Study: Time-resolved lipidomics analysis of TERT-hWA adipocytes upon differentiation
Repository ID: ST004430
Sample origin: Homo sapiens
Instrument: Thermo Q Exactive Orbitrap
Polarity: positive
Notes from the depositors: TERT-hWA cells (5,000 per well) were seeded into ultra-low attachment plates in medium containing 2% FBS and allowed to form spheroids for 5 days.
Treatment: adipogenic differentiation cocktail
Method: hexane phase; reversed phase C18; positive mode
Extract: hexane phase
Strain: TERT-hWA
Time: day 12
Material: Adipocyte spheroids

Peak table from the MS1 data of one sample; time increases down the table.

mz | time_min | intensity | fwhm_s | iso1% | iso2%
428.1992 | 18.04 | 8.7e4 | 347 | - | -
351.2430 | 18.04 | 7.3e4 | 16 | - | -
934.8108 | 18.09 | 4.1e5 | 16 | 68 | -
868.7888 | 18.09 | 4.1e5 | 14 | - | -
908.6521 | 18.09 | 3.0e5 | 14 | - | -
949.6253 | 18.09 | 2.2e5 | 11 | 59 | -
1095.6352 | 18.09 | 1.8e5 | 11 | - | -
869.8047 | 18.09 | 1.6e5 | 14 | - | -
327.3816 | 18.09 | 1.2e5 | 508 | - | -
333.2999 | 18.09 | 1.0e5 | 127 | - | -
399.3084 | 18.09 | 9.6e4 | 193 | - | -
362.2256 | 18.09 | 8.1e4 | 27 | - | -
497.4248 | 18.09 | 6.3e4 | 54 | - | -
253.2161 | 18.09 | 6.3e4 | 13 | - | -
802.7007 | 18.13 | 4.2e5 | 14 | 48 | -
575.5044 | 18.13 | 2.3e5 | 13 | - | -
880.7371 | 18.13 | 1.6e5 | 11 | - | -
805.2325 | 18.13 | 1.5e5 | 11 | - | -
896.8193 | 18.13 | 1.3e5 | 11 | - | -
944.7639 | 18.13 | 1.1e5 | 14 | - | -
274.1712 | 18.13 | 1.1e5 | 215 | - | -
290.2842 | 18.13 | 9.8e4 | 73 | - | -
379.2524 | 18.13 | 8.4e4 | 16 | - | -
889.7612 | 18.13 | 8.2e4 | 13 | - | -
577.5159 | 18.13 | 7.7e4 | 11 | - | -
384.3474 | 18.13 | 6.8e4 | 27 | - | -
274.2011 | 18.13 | 5.2e4 | 30 | - | -
324.2744 | 18.18 | 2.8e5 | 51 | - | -
252.1887 | 18.18 | 1.8e5 | 97 | - | -
306.2427 | 18.18 | 1.3e5 | 97 | - | -
665.4599 | 18.18 | 1.1e5 | 81 | - | -
283.2267 | 18.18 | 8.4e4 | 38 | - | -
644.4941 | 18.18 | 8.0e4 | 95 | - | -
286.2378 | 18.18 | 7.7e4 | 132 | - | -
381.3405 | 18.18 | 7.3e4 | 24 | - | -
385.7751 | 18.18 | 7.1e4 | 38 | - | -
856.7383 | 18.22 | 4.0e5 | 35 | 71 | -
285.2423 | 18.22 | 7.7e4 | 11 | - | -
775.6837 | 18.27 | 3.3e5 | 19 | 70 | 56
908.7901 | 18.27 | 2.5e5 | 24 | 66 | -
293.1964 | 18.27 | 1.8e5 | 327 | - | -
840.7615 | 18.27 | 1.3e5 | 16 | - | -
992.6007 | 18.27 | 9.5e4 | 11 | - | -
1001.6252 | 18.31 | 3.9e5 | 19 | 54 | -
1069.6117 | 18.31 | 1.6e5 | 19 | - | -
269.2477 | 18.31 | 1.4e5 | 401 | - | -
923.6090 | 18.31 | 1.3e5 | 19 | 82 | -
251.0003 | 18.31 | 1.1e5 | 409 | - | -
422.2899 | 18.31 | 1.1e5 | 24 | - | -
836.7301 | 18.31 | 8.6e4 | 16 | - | -
798.5892 | 18.31 | 8.6e4 | 13 | - | -
453.3977 | 18.31 | 7.8e4 | 56 | - | -
493.4252 | 18.36 | 3.3e5 | 19 | 32 | -
495.4411 | 18.36 | 2.0e5 | 16 | - | -
863.7515 | 18.36 | 1.5e5 | 35 | - | -
368.4250 | 18.36 | 6.9e4 | 127 | - | -
317.3048 | 18.36 | 5.2e4 | 24 | - | -
766.6360 | 18.40 | 3.8e5 | 13 | - | -
836.7682 | 18.40 | 3.7e5 | 22 | 48 | -
889.6680 | 18.40 | 3.0e5 | 19 | 68 | -
844.6716 | 18.40 | 2.2e5 | 13 | - | -
914.8166 | 18.40 | 1.3e5 | 46 | - | -
523.4715 | 18.40 | 1.3e5 | 13 | - | -
294.1551 | 18.40 | 1.2e5 | 406 | - | -
328.3575 | 18.40 | 1.0e5 | 511 | - | -
824.7615 | 18.40 | 9.3e4 | 13 | - | -
613.1831 | 18.40 | 8.6e4 | 46 | - | -
295.2118 | 18.40 | 7.1e4 | 43 | - | -
882.7529 | 18.45 | 3.3e5 | 35 | 71 | -
970.7869 | 18.45 | 1.2e5 | 16 | - | -
936.8214 | 18.45 | 1.0e5 | 35 | - | -
253.2160 | 18.45 | 7.9e4 | 51 | - | -
377.3262 | 18.45 | 6.7e4 | 24 | - | -
908.6555 | 18.45 | 6.7e4 | 13 | - | -
761.6052 | 18.49 | 1.1e5 | 11 | - | -
370.1284 | 18.49 | 7.6e4 | 40 | - | -
448.3504 | 18.49 | 6.1e4 | 27 | - | -
928.8318 | 18.54 | 2.2e5 | 43 | 84 | -
941.7001 | 18.54 | 2.0e5 | 16 | 72 | 49
796.6522 | 18.54 | 8.2e4 | 30 | - | -
469.3929 | 18.54 | 8.0e4 | 46 | - | -
359.2402 | 18.58 | 9.0e4 | 43 | - | -
315.2531 | 18.58 | 8.6e4 | 406 | - | -
305.2518 | 18.58 | 7.8e4 | 38 | - | -
554.4792 | 18.58 | 7.7e4 | 35 | - | -
366.2636 | 18.58 | 6.4e4 | 32 | - | -
288.9554 | 18.63 | 1.1e5 | 274 | - | -
428.1987 | 18.63 | 1.0e5 | 48 | - | -
344.2278 | 18.63 | 9.7e4 | 527 | - | -
950.8698 | 18.63 | 9.3e4 | 11 | - | -
887.7127 | 18.63 | 8.7e4 | 32 | - | -
284.2666 | 18.63 | 7.7e4 | 498 | - | -
326.2537 | 18.63 | 7.5e4 | 121 | - | -
281.1650 | 18.63 | 6.7e4 | 177 | - | -
301.9002 | 18.63 | 6.1e4 | 29 | - | -
754.6921 | 18.67 | 2.5e5 | 19 | - | -
259.1518 | 18.67 | 1.7e5 | 349 | - | -
638.6553 | 18.67 | 6.4e4 | 29 | - | -
425.2146 | 18.67 | 6.4e4 | 24 | - | -
982.7278 | 18.72 | 3.2e5 | 16 | 80 | -
908.7694 | 18.72 | 2.4e5 | 24 | - | -
978.8470 | 18.72 | 1.6e5 | 13 | 78 | -
416.3736 | 18.72 | 9.0e4 | 46 | - | -
265.1798 | 18.72 | 7.4e4 | 73 | - | -
380.2797 | 18.72 | 7.1e4 | 212 | - | -
406.2801 | 18.72 | 7.0e4 | 35 | - | -
274.1709 | 18.72 | 6.3e4 | 40 | - | -
479.3928 | 18.72 | 6.3e4 | 32 | - | -
493.4086 | 18.76 | 1.1e5 | 32 | - | -
573.8495 | 18.76 | 7.3e4 | 32 | - | -
641.8377 | 18.76 | 6.1e4 | 19 | - | -
566.8887 | 18.81 | 4.1e5 | 51 | - | -
358.2009 | 18.81 | 2.3e5 | 38 | 30 | -
331.2023 | 18.81 | 1.4e5 | 373 | 37 | -
292.2845 | 18.81 | 1.2e5 | 48 | - | -
328.0816 | 18.81 | 1.2e5 | 417 | - | -
441.2979 | 18.81 | 1.1e5 | 24 | - | -
625.2373 | 18.81 | 1.1e5 | 70 | - | -
279.2319 | 18.81 | 1.1e5 | 344 | - | -
891.8204 | 18.81 | 1.1e5 | 16 | - | -
344.8656 | 18.81 | 1.0e5 | 35 | - | -
828.8107 | 18.81 | 9.5e4 | 32 | - | -
505.8632 | 18.81 | 9.3e4 | 29 | - | -
770.6339 | 18.81 | 7.9e4 | 32 | - | -
352.2479 | 18.81 | 6.8e4 | 24 | - | -
628.5008 | 18.81 | 6.5e4 | 21 | - | -
284.9933 | 18.81 | 5.9e4 | 19 | - | -
488.8725 | 18.85 | 4.1e5 | 40 | - | -
946.7842 | 18.85 | 2.8e5 | 29 | 68 | -
383.2040 | 18.85 | 2.6e5 | 40 | - | -
284.9100 | 18.85 | 2.2e5 | 40 | - | -
379.9164 | 18.85 | 2.1e5 | 32 | - | -
410.8561 | 18.85 | 1.9e5 | 38 | - | -
478.8440 | 18.85 | 1.6e5 | 40 | - | -
546.8315 | 18.85 | 1.3e5 | 35 | - | -
614.8187 | 18.85 | 1.2e5 | 54 | - | -
972.8005 | 18.85 | 1.1e5 | 19 | - | -
255.0587 | 18.85 | 1.1e5 | 27 | - | -
309.2036 | 18.85 | 1.1e5 | 40 | - | -
558.8567 | 18.85 | 1.0e5 | 40 | - | -
374.0627 | 18.85 | 9.9e4 | 29 | - | -
358.2504 | 18.85 | 9.6e4 | 32 | - | -
951.7413 | 18.85 | 9.6e4 | 11 | - | -
648.4635 | 18.85 | 9.3e4 | 59 | - | -
274.8813 | 18.85 | 9.0e4 | 32 | - | -
351.0993 | 18.85 | 8.8e4 | 24 | - | -
548.8287 | 18.85 | 8.5e4 | 35 | - | -
393.2980 | 18.85 | 8.3e4 | 19 | - | -
626.8453 | 18.85 | 8.1e4 | 35 | - | -
559.5178 | 18.85 | 7.0e4 | 29 | - | -
446.8880 | 18.85 | 6.0e4 | 24 | - | -
260.1936 | 18.85 | 5.8e4 | 40 | - | -
863.7103 | 18.90 | 4.2e5 | 19 | 57 | -
943.7147 | 18.90 | 4.0e5 | 13 | 65 | -
324.2168 | 18.90 | 3.9e5 | 35 | 20 | -
284.9611 | 18.90 | 3.6e5 | 54 | - | -
286.9581 | 18.90 | 3.5e5 | 64 | - | -
950.8171 | 18.90 | 3.3e5 | 16 | 61 | -
492.4049 | 18.90 | 3.2e5 | 43 | - | -
335.1252 | 18.90 | 3.1e5 | 32 | 23 | -
1077.6953 | 18.90 | 2.8e5 | 11 | 83 | -
1100.7709 | 18.90 | 2.4e5 | 13 | 77 | -
576.5354 | 18.90 | 2.2e5 | 29 | 39 | -
692.8346 | 18.90 | 2.0e5 | 46 | - | -
447.9042 | 18.90 | 1.9e5 | 38 | - | -
478.3893 | 18.90 | 1.9e5 | 38 | - | -
354.8943 | 18.90 | 1.9e5 | 38 | - | -
801.6386 | 18.90 | 1.6e5 | 13 | - | -
342.8686 | 18.90 | 1.6e5 | 35 | - | -
760.8233 | 18.90 | 1.6e5 | 46 | - | -
569.4334 | 18.90 | 1.5e5 | 16 | - | -
429.2403 | 18.90 | 1.4e5 | 27 | - | -
770.8520 | 18.90 | 1.3e5 | 43 | - | -
311.9289 | 18.90 | 1.2e5 | 51 | - | -
412.8531 | 18.90 | 1.2e5 | 32 | - | -
437.8751 | 18.90 | 1.2e5 | 32 | - | -
414.3131 | 18.90 | 1.1e5 | 223 | - | -
369.8877 | 18.90 | 1.1e5 | 29 | - | -
480.8407 | 18.90 | 1.0e5 | 43 | - | -
351.2431 | 18.90 | 9.5e4 | 40 | - | -
317.1149 | 18.90 | 8.8e4 | 21 | - | -
1156.8333 | 18.90 | 8.6e4 | 11 | - | -
433.3312 | 18.90 | 8.3e4 | 46 | - | -
315.1777 | 18.90 | 7.8e4 | 32 | - | -
256.8505 | 18.90 | 7.6e4 | 35 | - | -
286.9071 | 18.90 | 7.4e4 | 32 | - | -
687.2030 | 18.90 | 7.2e4 | 32 | - | -
685.4345 | 18.90 | 7.2e4 | 29 | - | -
422.3264 | 18.90 | 6.9e4 | 27 | - | -
378.9002 | 18.90 | 6.8e4 | 32 | - | -
340.9287 | 18.90 | 6.7e4 | 38 | - | -
731.5987 | 18.94 | 3.6e5 | 13 | 51 | -
556.8600 | 18.94 | 3.2e5 | 38 | - | -
634.8760 | 18.94 | 2.6e5 | 48 | - | -
583.8791 | 18.94 | 1.4e5 | 46 | - | -
490.8696 | 18.94 | 1.3e5 | 38 | - | -
372.0659 | 18.94 | 1.0e5 | 35 | - | -
682.8053 | 18.94 | 9.7e4 | 40 | - | -
281.1735 | 18.94 | 7.4e4 | 40 | - | -
264.9283 | 18.94 | 7.2e4 | 29 | - | -
279.1797 | 18.98 | 9.9e4 | 436 | - | -
974.8124 | 18.98 | 8.8e4 | 38 | - | -
910.7853 | 19.03 | 2.4e5 | 19 | 64 | -
1128.8049 | 19.03 | 2.4e5 | 13 | 93 | -
981.8699 | 19.03 | 1.5e5 | 13 | - | -
755.6962 | 19.03 | 1.4e5 | 11 | - | -
952.8273 | 19.03 | 1.1e5 | 16 | - | -
554.1759 | 19.03 | 7.7e4 | 37 | - | -
271.2268 | 19.07 | 6.6e4 | 51 | - | -
1055.6707 | 19.12 | 4.2e5 | 13 | 55 | -
987.6803 | 19.12 | 4.1e5 | 13 | 70 | -
950.7999 | 19.12 | 4.0e5 | 11 | - | -
962.8377 | 19.12 | 3.4e5 | 13 | 52 | -
936.6903 | 19.12 | 2.7e5 | 11 | - | -
911.6720 | 19.12 | 2.4e5 | 13 | - | -
1123.6554 | 19.12 | 1.9e5 | 11 | - | -
954.8437 | 19.12 | 1.8e5 | 13 | - | -
256.1755 | 19.12 | 1.5e5 | 19 | - | -
940.8340 | 19.12 | 1.5e5 | 11 | - | -
295.2267 | 19.12 | 8.8e4 | 119 | - | -
318.1909 | 19.12 | 8.7e4 | 59 | - | -
265.2164 | 19.16 | 1.1e5 | 357 | - | -
319.2245 | 19.16 | 1.1e5 | 247 | - | -
257.1902 | 19.16 | 1.0e5 | 225 | - | -
513.4193 | 19.16 | 6.7e4 | 113 | - | -
269.1745 | 19.16 | 6.6e4 | 19 | - | -
901.8008 | 19.21 | 2.3e5 | 11 | - | -
295.2114 | 19.21 | 9.1e4 | 48 | - | -
936.8182 | 19.29 | 3.0e5 | 21 | - | -
300.2899 | 19.29 | 2.4e5 | 336 | - | -
309.2270 | 19.29 | 2.1e5 | 56 | - | -
310.2228 | 19.29 | 1.5e5 | 1176 | - | -
1029.6590 | 19.34 | 4.4e5 | 27 | 61 | -
910.6710 | 19.34 | 3.3e5 | 32 | - | -
279.0934 | 19.34 | 2.7e5 | 428 | - | -
527.4354 | 19.34 | 1.6e5 | 907 | - | -
400.2332 | 19.34 | 1.4e5 | 37 | - | -
296.2069 | 19.34 | 1.4e5 | 74 | - | -
399.2501 | 19.34 | 1.3e5 | 24 | - | -
422.2904 | 19.34 | 9.3e4 | 40 | - | -
577.5195 | 19.38 | 3.4e5 | 13 | - | -
807.2176 | 19.38 | 2.7e5 | 21 | - | -
540.4477 | 19.38 | 1.9e5 | 1168 | - | -
251.1637 | 19.38 | 1.4e5 | 27 | - | -
794.4717 | 19.43 | 2.9e5 | 16 | - | -
311.2576 | 19.43 | 1.8e5 | 45 | - | -
388.2541 | 19.43 | 1.5e5 | 37 | - | -
777.6985 | 19.47 | 4.4e5 | 13 | - | -
573.4880 | 19.47 | 2.3e5 | 21 | - | -
291.2531 | 19.47 | 2.2e5 | 864 | - | -
846.6454 | 19.52 | 3.6e5 | 16 | - | -
857.6376 | 19.52 | 2.5e5 | 16 | - | -
585.5276 | 19.52 | 1.5e5 | 40 | - | -
700.6290 | 19.56 | 1.3e5 | 16 | - | -
409.3711 | 19.56 | 9.1e4 | 51 | - | -
846.8219 | 19.61 | 3.6e5 | 16 | - | -
910.7864 | 19.61 | 3.3e5 | 19 | 68 | -
852.7981 | 19.61 | 2.3e5 | 19 | - | -
974.8153 | 19.61 | 1.6e5 | 27 | - | -
495.4404 | 19.61 | 1.6e5 | 16 | - | -
987.6842 | 19.61 | 1.3e5 | 13 | - | -
764.6734 | 19.61 | 1.3e5 | 35 | 67 | -
911.6751 | 19.61 | 1.2e5 | 13 | - | -
870.6912 | 19.61 | 1.1e5 | 24 | - | -
263.0813 | 19.61 | 8.1e4 | 45 | - | -
368.4255 | 19.61 | 7.3e4 | 24 | - | -
767.6945 | 19.65 | 3.1e5 | 56 | - | -
789.6366 | 19.65 | 2.1e5 | 16 | 60 | -
256.2634 | 19.65 | 1.3e5 | 53 | - | -
351.5775 | 19.65 | 8.7e4 | 40 | - | -
780.7048 | 19.65 | 6.6e4 | 16 | - | -
881.6974 | 19.69 | 1.9e5 | 24 | 56 | -
556.4943 | 19.69 | 1.6e5 | 43 | - | -
872.8587 | 19.69 | 1.4e5 | 21 | - | -
942.8482 | 19.69 | 9.9e4 | 29 | - | -
363.1718 | 19.69 | 9.5e4 | 51 | - | -
648.4610 | 19.69 | 9.1e4 | 43 | - | -
462.1468 | 19.69 | 8.8e4 | 16 | - | -
313.2356 | 19.69 | 7.3e4 | 40 | - | -
314.2690 | 19.74 | 2.3e5 | 525 | - | -
943.7170 | 19.74 | 2.1e5 | 16 | 67 | 82
956.8645 | 19.74 | 1.6e5 | 29 | 74 | -
646.4593 | 19.74 | 7.3e4 | 27 | - | -
281.1650 | 19.74 | 6.9e4 | 27 | - | -
615.4887 | 19.74 | 6.9e4 | 27 | - | -
368.2924 | 19.74 | 5.5e4 | 19 | - | -
478.3894 | 19.78 | 1.7e5 | 40 | - | -
778.7317 | 19.78 | 1.5e5 | 19 | 72 | -
420.3191 | 19.78 | 1.3e5 | 45 | - | -
292.2843 | 19.78 | 9.8e4 | 40 | - | -
298.3467 | 19.78 | 9.3e4 | 45 | - | -
319.2242 | 19.78 | 8.4e4 | 45 | - | -
372.0661 | 19.78 | 8.3e4 | 19 | - | -
497.4244 | 19.78 | 6.6e4 | 35 | - | -
284.9099 | 19.83 | 2.0e5 | 37 | - | -
982.8771 | 19.83 | 1.7e5 | 13 | 59 | -
379.9163 | 19.83 | 1.7e5 | 32 | - | -
907.6976 | 19.83 | 1.6e5 | 13 | - | -
414.3129 | 19.83 | 1.4e5 | 51 | - | -
311.9289 | 19.83 | 1.3e5 | 32 | - | -
787.6770 | 19.83 | 1.1e5 | 24 | - | -
253.2160 | 19.83 | 1.0e5 | 40 | - | -
700.2555 | 19.83 | 9.5e4 | 37 | - | -
386.1514 | 19.83 | 9.5e4 | 45 | - | -
750.5581 | 19.83 | 8.4e4 | 27 | - | -
477.3326 | 19.83 | 8.0e4 | 37 | - | -
370.1284 | 19.83 | 7.4e4 | 40 | - | -
252.9970 | 19.83 | 7.0e4 | 45 | - | -
320.3155 | 19.83 | 6.4e4 | 19 | - | -
324.2166 | 19.87 | 2.6e5 | 35 | - | -
634.8769 | 19.87 | 2.4e5 | 43 | - | -
289.2735 | 19.87 | 1.4e5 | 53 | - | -
344.1043 | 19.87 | 1.0e5 | 35 | - | -
682.8076 | 19.87 | 8.9e4 | 32 | - | -
309.2039 | 19.87 | 8.6e4 | 29 | - | -
558.8577 | 19.87 | 8.6e4 | 35 | - | -
475.4147 | 19.87 | 8.3e4 | 43 | - | -
971.7433 | 19.87 | 7.9e4 | 11 | - | -
433.3314 | 19.87 | 7.9e4 | 43 | - | -
505.8625 | 19.87 | 7.4e4 | 16 | - | -
274.8812 | 19.87 | 7.4e4 | 19 | - | -
366.2637 | 19.87 | 7.3e4 | 43 | - | -
255.0584 | 19.87 | 6.1e4 | 11 | - | -
488.8725 | 19.92 | 3.4e5 | 35 | - | -
823.6805 | 19.92 | 3.3e5 | 32 | 61 | -
492.4050 | 19.92 | 3.1e5 | 40 | 36 | -
955.7722 | 19.92 | 2.5e5 | 16 | 55 | -
764.5725 | 19.92 | 2.2e5 | 45 | - | -
383.2038 | 19.92 | 2.2e5 | 37 | - | -
891.7398 | 19.92 | 2.0e5 | 29 | 64 | -
335.1250 | 19.92 | 1.9e5 | 29 | - | -
358.2010 | 19.92 | 1.8e5 | 29 | - | -
299.1101 | 19.92 | 1.7e5 | 35 | - | -
917.6973 | 19.92 | 1.5e5 | 13 | 72 | -
576.5344 | 19.92 | 1.4e5 | 29 | - | -
760.8218 | 19.92 | 1.3e5 | 32 | - | -
478.8434 | 19.92 | 1.2e5 | 27 | - | -
490.8690 | 19.92 | 1.1e5 | 35 | - | -
515.8914 | 19.92 | 9.7e4 | 27 | - | -
978.8499 | 19.92 | 9.5e4 | 13 | - | -
340.9287 | 19.92 | 8.5e4 | 29 | - | -
732.6015 | 19.92 | 8.4e4 | 11 | - | -
429.2400 | 19.92 | 8.1e4 | 13 | - | -
284.2664 | 19.92 | 7.7e4 | 43 | - | -
274.1708 | 19.92 | 7.6e4 | 27 | - | -
286.9070 | 19.92 | 7.1e4 | 16 | - | -
322.1859 | 19.92 | 7.1e4 | 27 | - | -
400.2971 | 19.92 | 6.9e4 | 19 | - | -
566.8888 | 19.96 | 4.1e5 | 43 | - | -
436.3422 | 19.96 | 4.1e5 | 32 | 31 | -
829.6677 | 19.96 | 3.5e5 | 13 | 64 | -
556.8601 | 19.96 | 2.7e5 | 37 | - | -
464.3733 | 19.96 | 1.7e5 | 35 | - | -
702.8644 | 19.96 | 1.7e5 | 40 | - | -
447.9038 | 19.96 | 1.6e5 | 35 | - | -
422.8819 | 19.96 | 1.6e5 | 32 | - | -
354.8944 | 19.96 | 1.5e5 | 37 | - | -
410.8561 | 19.96 | 1.5e5 | 27 | - | -
342.8684 | 19.96 | 1.3e5 | 35 | - | -
546.8305 | 19.96 | 1.1e5 | 19 | - | -
771.6495 | 19.96 | 9.8e4 | 27 | - | -
378.9000 | 19.96 | 9.1e4 | 16 | - | -
614.8186 | 19.96 | 8.9e4 | 24 | - | -
437.8752 | 19.96 | 8.8e4 | 27 | - | -
480.8411 | 19.96 | 8.0e4 | 24 | - | -
428.1984 | 19.96 | 7.6e4 | 29 | - | -
624.8480 | 20.00 | 2.0e5 | 43 | - | -
692.8348 | 20.00 | 1.8e5 | 43 | - | -
583.8784 | 20.00 | 1.5e5 | 37 | - | -
351.2431 | 20.00 | 1.3e5 | 40 | - | -
288.9552 | 20.00 | 1.2e5 | 59 | - | -
770.8494 | 20.00 | 1.1e5 | 35 | - | -
369.8875 | 20.00 | 1.1e5 | 21 | - | -
412.8530 | 20.00 | 9.5e4 | 21 | - | -
374.0628 | 20.00 | 9.0e4 | 16 | - | -
380.2796 | 20.00 | 8.8e4 | 29 | - | -
583.3779 | 20.00 | 8.4e4 | 35 | - | -
332.2792 | 20.00 | 7.5e4 | 35 | - | -
257.1362 | 20.00 | 7.3e4 | 29 | - | -
416.3730 | 20.00 | 7.0e4 | 37 | - | -
912.8013 | 20.05 | 4.2e5 | 37 | 68 | -
945.7321 | 20.05 | 3.5e5 | 19 | 77 | -
953.8330 | 20.05 | 3.4e5 | 16 | 35 | -
765.5752 | 20.05 | 1.1e5 | 32 | - | -
314.1958 | 20.05 | 1.0e5 | 53 | - | -
1130.8123 | 20.05 | 9.3e4 | 11 | 100 | -
1128.7973 | 20.05 | 9.2e4 | 13 | - | -
283.2263 | 20.05 | 7.1e4 | 40 | - | -
385.7751 | 20.05 | 6.5e4 | 19 | - | -
1015.7123 | 20.09 | 2.6e5 | 13 | 83 | -
560.4225 | 20.09 | 7.5e4 | 37 | - | -
399.3081 | 20.09 | 6.8e4 | 32 | - | -
937.7001 | 20.14 | 3.2e5 | 16 | 88 | 66
964.7218 | 20.14 | 2.0e5 | 11 | - | -
857.7594 | 20.14 | 1.7e5 | 13 | - | -
976.8282 | 20.14 | 1.3e5 | 29 | - | -
915.8183 | 20.14 | 1.3e5 | 29 | - | -
1073.6742 | 20.14 | 1.2e5 | 11 | - | -
603.5341 | 20.18 | 3.7e5 | 19 | 55 | -
1083.7019 | 20.18 | 2.2e5 | 13 | - | -
